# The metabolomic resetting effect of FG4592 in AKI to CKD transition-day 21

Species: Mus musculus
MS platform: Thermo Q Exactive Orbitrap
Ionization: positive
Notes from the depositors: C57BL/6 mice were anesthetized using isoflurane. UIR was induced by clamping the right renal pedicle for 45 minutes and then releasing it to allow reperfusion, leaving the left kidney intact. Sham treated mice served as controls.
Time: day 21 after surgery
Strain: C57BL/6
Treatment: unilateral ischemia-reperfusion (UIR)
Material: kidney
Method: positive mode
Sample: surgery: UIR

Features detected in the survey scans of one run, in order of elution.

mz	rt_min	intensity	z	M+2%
143.0	4.45	9.5e5	-	-
160.0	4.45	7.6e5	-	-
107.1	4.45	4.4e5	-	-
129.1	4.47	5.4e5	-	-
166.1	4.47	4.9e5	-	-
237.2	4.47	4.9e5	-	-
307.1	4.47	2.8e5	-	-
152.1	4.47	2.3e5	-	-
145.0	4.50	2.4e6	-	-
171.1	4.50	2.1e6	-	-
229.2	4.50	5.5e5	-	-
138.1	4.50	5.0e5	-	-
99.1	4.50	4.9e5	-	-
120.1	4.50	4.2e5	-	-
126.0	4.50	3.2e5	-	-
88.1	4.50	2.7e5	-	-
139.0	4.50	2.6e5	-	-
99.0	4.50	2.6e5	-	-
125.1	4.50	2.6e5	-	-
127.0	4.52	2.2e6	-	-
224.1	4.52	9.1e5	1	-
121.1	4.52	3.3e5	-	-
115.1	4.52	2.9e5	-	-
135.1	4.52	2.8e5	-	-
262.2	4.55	1.1e6	1	-
126.1	4.55	9.0e5	-	-
194.1	4.55	7.8e5	1	-
276.1	4.55	6.2e5	1	-
138.1	4.55	4.5e5	-	-
221.1	4.55	4.1e5	-	-
160.1	4.55	3.7e5	-	-
169.1	4.55	3.0e5	-	-
142.1	4.55	2.8e5	-	-
146.1	4.57	3.8e5	-	-
88.0	4.57	2.9e5	-	-
217.2	4.57	2.4e5	-	-
100.1	4.57	2.2e5	-	-
294.2	4.60	1.8e6	1	-
144.1	4.60	9.9e5	-	-
160.0	4.60	8.3e5	1	20
